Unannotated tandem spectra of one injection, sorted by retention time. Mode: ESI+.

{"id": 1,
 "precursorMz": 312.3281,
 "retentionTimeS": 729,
 "mass_to_charge": [312.329,116.106,133.977,171.084,168.094,176.974,144.138,200.234,134.966,149.025],
 "rel": [100,17,10,10,9,9,9,8,8,8]}

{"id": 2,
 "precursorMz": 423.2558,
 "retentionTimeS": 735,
 "mass_to_charge": [357.212,339.197,375.222,185.012,181.057,158.996,173.011,359.214,189.010,152.998],
 "rel": [100,49,48,48,46,40,38,36,35,35]}

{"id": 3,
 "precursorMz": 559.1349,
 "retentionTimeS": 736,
 "mass_to_charge": [559.134,357.067,225.068,557.441,224.063,367.156,223.063,337.183,263.922,358.071],
 "rel": [100,30,16,14,13,10,9,9,9,9]}

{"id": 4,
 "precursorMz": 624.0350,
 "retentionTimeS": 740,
 "mass_to_charge": [622.032,540.008,558.018,477.991,393.971,455.989,475.994,413.977,351.963,624.033],
 "rel": [100,13,6,5,4,3,3,2,2,2]}

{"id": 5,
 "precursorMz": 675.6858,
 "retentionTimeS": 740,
 "mass_to_charge": [338.346,321.321,339.350,303.309,338.198,184.076,142.125,111.118,121.104,139.115],
 "rel": [100,27,25,15,14,8,8,8,8,7]}

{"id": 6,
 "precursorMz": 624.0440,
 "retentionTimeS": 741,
 "mass_to_charge": [622.039,540.015,477.996,558.025,476.000,455.994,393.976,413.983,624.042],
 "rel": [100,13,5,4,3,3,3,2,2]}

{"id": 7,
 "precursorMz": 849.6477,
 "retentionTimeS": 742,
 "mass_to_charge": [849.646,177.118,615.348,563.307,184.082,349.190,391.265,491.052,569.827,711.795],
 "rel": [100,8,5,4,4,4,4,4,4,4]}

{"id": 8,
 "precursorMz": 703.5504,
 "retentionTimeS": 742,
 "mass_to_charge": [703.547,184.078,338.202,340.213,339.203,355.203,159.987,357.221,240.088,237.063],
 "rel": [100,25,23,17,16,13,13,13,12,9]}

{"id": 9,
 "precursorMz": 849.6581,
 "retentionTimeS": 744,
 "mass_to_charge": [849.659,511.070,389.992,657.314,158.970,214.976,344.818,527.102,558.117,136.079],
 "rel": [100,8,8,8,7,7,7,7,7,7]}

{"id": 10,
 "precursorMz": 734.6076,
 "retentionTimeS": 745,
 "mass_to_charge": [554.537,282.292,300.304,555.540,572.548,283.295,264.281,536.527,301.309,265.260],
 "rel": [100,82,71,62,55,39,35,23,20,19]}

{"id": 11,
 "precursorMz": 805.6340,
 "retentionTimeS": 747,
 "mass_to_charge": [805.635,184.079,185.080,704.433,277.126,286.072,490.223,169.127,546.144,451.898],
 "rel": [100,8,7,7,6,6,6,5,5,5]}

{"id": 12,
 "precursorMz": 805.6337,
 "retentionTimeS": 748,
 "mass_to_charge": [805.638,381.317,463.406,184.076,578.062,123.123,628.082,245.977,410.067,126.063],
 "rel": [100,5,5,5,5,5,5,5,5,5]}

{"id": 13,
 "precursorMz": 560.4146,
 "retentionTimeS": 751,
 "mass_to_charge": [560.415,333.201,558.847,185.054,184.042,220.951,253.134,113.100,449.209,159.019],
 "rel": [100,16,16,14,12,11,11,11,11,11]}

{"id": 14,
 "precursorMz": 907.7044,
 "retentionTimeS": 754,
 "mass_to_charge": [907.701,128.084,285.292,822.360,380.040,389.311,551.881,610.057,624.751,733.284],
 "rel": [100,9,9,9,8,8,8,8,8,8]}

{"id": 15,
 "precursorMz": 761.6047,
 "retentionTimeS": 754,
 "mass_to_charge": [761.607,184.050,265.270,360.360,577.505,137.143,482.148,576.259,469.711,475.168],
 "rel": [100,14,14,12,12,11,10,10,10,10]}

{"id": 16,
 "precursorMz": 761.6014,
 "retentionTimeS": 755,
 "mass_to_charge": [761.601,364.005,184.084,394.748,600.644,405.263,559.352,481.003,103.098,428.212],
 "rel": [100,8,7,7,7,7,6,6,6,6]}

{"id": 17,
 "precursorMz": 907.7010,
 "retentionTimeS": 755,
 "mass_to_charge": [907.702,609.848,557.853,282.267,568.557,903.833,294.868,904.527,197.054,446.906],
 "rel": [100,6,6,6,5,5,5,5,5,5]}

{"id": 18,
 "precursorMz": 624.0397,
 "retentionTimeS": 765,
 "mass_to_charge": [622.035,540.011,477.993,558.020,393.973,455.991,624.039,413.981,331.957,475.997],
 "rel": [100,14,5,4,3,3,3,3,3,2]}

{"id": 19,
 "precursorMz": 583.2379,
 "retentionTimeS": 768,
 "mass_to_charge": [583.238,409.404,151.139,424.211,413.258,253.963,265.275,493.366,189.095,256.014],
 "rel": [100,4,4,4,3,3,3,3,3,3]}

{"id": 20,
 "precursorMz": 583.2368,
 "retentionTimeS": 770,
 "mass_to_charge": [583.236,140.064,301.139,222.187,558.010,369.201,186.021,339.194,473.723,175.003],
 "rel": [100,12,11,11,11,10,10,10,10,10]}

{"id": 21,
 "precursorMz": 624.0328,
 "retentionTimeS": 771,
 "mass_to_charge": [622.029,540.006,477.989,558.015,475.993,455.987,393.969,331.952,624.032,415.970],
 "rel": [100,14,6,5,4,3,3,3,2,2]}

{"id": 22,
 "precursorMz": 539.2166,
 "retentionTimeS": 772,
 "mass_to_charge": [539.215,147.047,536.611,179.044,191.092,186.015,348.215,537.375,195.942,359.107],
 "rel": [100,10,8,7,6,6,6,6,6,6]}

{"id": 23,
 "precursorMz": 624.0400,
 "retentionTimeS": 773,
 "mass_to_charge": [622.034,540.009,477.993,558.020,393.973,475.996,413.977,331.956,624.039,455.991],
 "rel": [100,15,6,5,3,3,3,2,2,2]}

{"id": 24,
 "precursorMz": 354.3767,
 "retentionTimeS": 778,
 "mass_to_charge": [354.377,284.298,125.000,264.270,184.076,113.968,102.096,308.316,285.290,185.085],
 "rel": [100,59,40,33,32,13,9,9,8,8]}

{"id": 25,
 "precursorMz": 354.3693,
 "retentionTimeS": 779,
 "mass_to_charge": [184.074,284.293,354.369,264.262,208.089,253.015,125.000,160.978,184.986,199.000],
 "rel": [100,57,36,21,19,19,17,15,15,14]}

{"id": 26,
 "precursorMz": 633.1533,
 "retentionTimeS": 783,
 "mass_to_charge": [633.155,357.072,355.073,301.059,302.068,505.094,347.062,341.030,480.994,563.386],
 "rel": [100,46,29,20,13,11,11,11,11,11]}

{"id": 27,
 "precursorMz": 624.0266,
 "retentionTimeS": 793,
 "mass_to_charge": [622.024,540.000,477.984,558.013,475.990,393.966,624.029,455.983,413.971,541.003],
 "rel": [100,13,5,5,4,4,3,3,3,2]}

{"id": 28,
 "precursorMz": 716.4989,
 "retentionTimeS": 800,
 "mass_to_charge": [575.483,184.066,576.492,596.413,714.442,109.096,284.805,264.274,240.166,338.303],
 "rel": [100,86,40,16,15,15,15,14,14,13]}

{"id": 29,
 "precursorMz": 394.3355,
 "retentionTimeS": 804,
 "mass_to_charge": [394.336,134.092,323.250,322.244,135.095,324.254,133.083,106.064,170.990,185.004],
 "rel": [100,15,4,2,2,1,1,1,1,1]}

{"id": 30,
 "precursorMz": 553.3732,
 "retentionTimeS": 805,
 "mass_to_charge": [313.172,553.376,550.603,551.614,551.324,314.172,139.993,264.265,255.232,322.091],
 "rel": [100,57,28,24,15,13,11,11,9,9]}

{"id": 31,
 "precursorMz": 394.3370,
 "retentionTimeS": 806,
 "mass_to_charge": [394.337,134.093,323.252,322.244,135.096,324.254],
 "rel": [100,14,4,2,2,1]}

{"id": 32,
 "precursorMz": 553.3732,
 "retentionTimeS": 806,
 "mass_to_charge": [313.173,553.372,550.616,314.179,551.615,315.167,313.224,551.345,312.161,282.270],
 "rel": [100,51,20,18,13,13,10,10,9,8]}

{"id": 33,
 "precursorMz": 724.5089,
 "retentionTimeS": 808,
 "mass_to_charge": [361.264,362.267,279.264,364.250,266.279,203.175,119.082,107.082,557.336,583.490],
 "rel": [100,27,25,24,19,19,17,16,14,12]}

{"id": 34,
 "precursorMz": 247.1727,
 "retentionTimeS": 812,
 "mass_to_charge": [124.090,148.089,165.118,161.099,108.073,125.095,163.979,189.123,179.010,204.115],
 "rel": [100,27,18,11,11,10,9,9,9,9]}

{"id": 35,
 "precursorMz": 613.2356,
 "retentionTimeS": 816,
 "mass_to_charge": [613.236,225.050,249.094,611.478,283.265,311.366,147.007,193.081,532.364,176.065],
 "rel": [100,6,6,6,6,6,5,5,5,5]}

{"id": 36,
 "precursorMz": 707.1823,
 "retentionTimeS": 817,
 "mass_to_charge": [184.077,707.183,361.030,301.063,358.081,357.072,705.486,429.100,223.070,185.079],
 "rel": [100,40,19,15,12,11,11,11,10,10]}

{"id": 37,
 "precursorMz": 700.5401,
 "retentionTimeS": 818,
 "mass_to_charge": [337.279,355.078,359.035,364.266,338.282,281.055,371.110,285.013,263.238,299.067],
 "rel": [100,59,44,32,28,25,25,23,22,19]}

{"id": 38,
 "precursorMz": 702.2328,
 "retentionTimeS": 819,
 "mass_to_charge": [355.079,223.070,285.016,299.069,281.057,337.282,184.079,359.038,356.079,429.102],
 "rel": [100,58,49,44,40,39,36,31,26,26]}

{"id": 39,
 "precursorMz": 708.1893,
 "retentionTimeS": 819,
 "mass_to_charge": [708.185,184.078,356.078,223.067,649.740,705.479,355.085,358.079,185.080,706.568],
 "rel": [100,97,30,19,15,15,15,15,13,13]}

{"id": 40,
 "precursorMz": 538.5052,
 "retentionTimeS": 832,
 "mass_to_charge": [264.261,282.273,265.266,252.261,535.308,247.233,536.498,408.777,247.106,283.281],
 "rel": [100,24,11,9,5,5,5,5,5,4]}

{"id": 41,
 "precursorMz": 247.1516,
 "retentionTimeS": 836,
 "mass_to_charge": [124.079,148.077,107.054,104.057,219.137,165.104,187.029,46.980,187.143,189.094],
 "rel": [100,30,22,12,11,11,11,10,9,9]}

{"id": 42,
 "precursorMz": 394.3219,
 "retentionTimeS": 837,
 "mass_to_charge": [394.322,174.983,116.967,175.067,142.068,161.088,134.093,331.159,306.232,336.150],
 "rel": [100,26,17,13,12,12,11,11,11,11]}

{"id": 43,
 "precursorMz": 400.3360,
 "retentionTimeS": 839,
 "mass_to_charge": [400.339,287.940,343.194,311.289,151.012,115.960,159.961,335.159,233.068,284.156],
 "rel": [100,22,15,14,13,13,13,13,13,12]}

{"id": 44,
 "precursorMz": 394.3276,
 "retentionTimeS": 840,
 "mass_to_charge": [394.328,134.091,323.253,157.009,243.067,185.009,377.176,116.986,170.985,186.005],
 "rel": [100,16,12,11,11,10,10,10,9,9]}

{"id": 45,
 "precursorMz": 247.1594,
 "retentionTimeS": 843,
 "mass_to_charge": [124.083,148.083,125.084,122.073,149.083,149.986,107.057,130.993,190.087,145.054],
 "rel": [100,23,20,12,11,11,11,11,10,10]}

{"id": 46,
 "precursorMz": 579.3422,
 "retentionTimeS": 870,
 "mass_to_charge": [579.341,577.379,373.222,409.180,139.034,315.180,136.023,343.227,357.967,274.875],
 "rel": [100,37,19,16,13,12,12,11,11,11]}

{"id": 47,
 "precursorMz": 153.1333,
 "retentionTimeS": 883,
 "mass_to_charge": [153.134,96.076,97.078,98.105,111.058,112.095,137.096,133.069,98.080,109.089],
 "rel": [100,11,11,11,10,10,10,10,10,10]}

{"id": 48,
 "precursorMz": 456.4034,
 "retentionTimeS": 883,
 "mass_to_charge": [456.403,319.128,255.059,284.966,343.145,321.222,212.033,103.999,435.730,122.984],
 "rel": [100,8,7,7,7,7,7,6,6,6]}

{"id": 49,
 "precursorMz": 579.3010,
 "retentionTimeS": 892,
 "mass_to_charge": [579.301,577.333,409.152,373.197,134.009,425.157,577.462,371.341,327.192,403.102],
 "rel": [100,97,45,27,19,19,19,18,18,17]}

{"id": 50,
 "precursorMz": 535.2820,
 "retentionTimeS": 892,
 "mass_to_charge": [535.279,533.317,365.130,532.309,532.432,430.250,532.355,252.918,333.249,259.183],
 "rel": [100,37,27,20,17,13,13,13,13,12]}

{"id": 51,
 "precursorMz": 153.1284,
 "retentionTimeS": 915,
 "mass_to_charge": [153.129,111.087,151.122,137.085,99.085,98.083,109.065,135.042,96.071,124.967],
 "rel": [100,15,10,9,9,9,8,7,7,6]}

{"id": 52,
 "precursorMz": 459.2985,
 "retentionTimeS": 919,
 "mass_to_charge": [459.299,413.262,264.254,457.328,184.968,208.908,107.964,345.173,148.111,162.988],
 "rel": [100,18,15,13,12,11,11,11,11,10]}

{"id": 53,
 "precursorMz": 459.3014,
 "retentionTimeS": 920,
 "mass_to_charge": [459.302,457.280,158.956,293.089,255.986,309.937,457.333,115.073,196.038,256.044],
 "rel": [100,20,19,18,13,12,12,12,11,11]}

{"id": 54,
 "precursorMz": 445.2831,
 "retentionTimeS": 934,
 "mass_to_charge": [443.277,277.093,273.152,329.188,311.210,278.126,279.093,170.955,206.114,328.215],
 "rel": [100,79,53,52,51,48,48,47,43,43]}

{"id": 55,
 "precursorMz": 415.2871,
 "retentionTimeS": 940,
 "mass_to_charge": [415.286,116.051,249.069,172.107,413.275,371.236,327.230,107.965,134.100,233.081],
 "rel": [100,24,21,19,16,16,14,13,13,12]}

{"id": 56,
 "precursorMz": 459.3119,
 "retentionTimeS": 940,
 "mass_to_charge": [459.313,158.956,184.884,255.047,457.335,293.090,305.075,367.385,119.087,259.125],
 "rel": [100,37,29,29,27,23,16,15,15,14]}

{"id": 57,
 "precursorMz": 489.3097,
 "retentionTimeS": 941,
 "mass_to_charge": [489.314,321.124,487.331,487.375,158.959,373.215,323.122,259.116,148.982,295.105],
 "rel": [100,51,30,25,24,20,17,17,16,16]}

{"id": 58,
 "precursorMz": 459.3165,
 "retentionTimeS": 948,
 "mass_to_charge": [459.316,293.094,457.297,413.249,457.337,224.131,257.035,257.993,184.975,209.890],
 "rel": [100,37,17,16,15,11,11,11,10,10]}

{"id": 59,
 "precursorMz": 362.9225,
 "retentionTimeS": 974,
 "mass_to_charge": [158.962,226.947,361.149,251.128,269.302,203.033,255.878,272.877,251.034,207.078],
 "rel": [100,42,13,11,10,10,10,10,10,10]}

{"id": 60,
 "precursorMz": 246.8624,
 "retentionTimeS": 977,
 "mass_to_charge": [124.087,148.087,165.114,107.059,125.090,190.872,113.965,115.958,208.883,206.138],
 "rel": [100,30,17,13,13,13,11,9,9,7]}

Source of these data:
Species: Homo sapiens
Acquired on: maXis
Material: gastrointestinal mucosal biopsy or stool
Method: aqueous extract, maXis
Title: Human dataset
Keywords: Human, Gastrointestinal tract
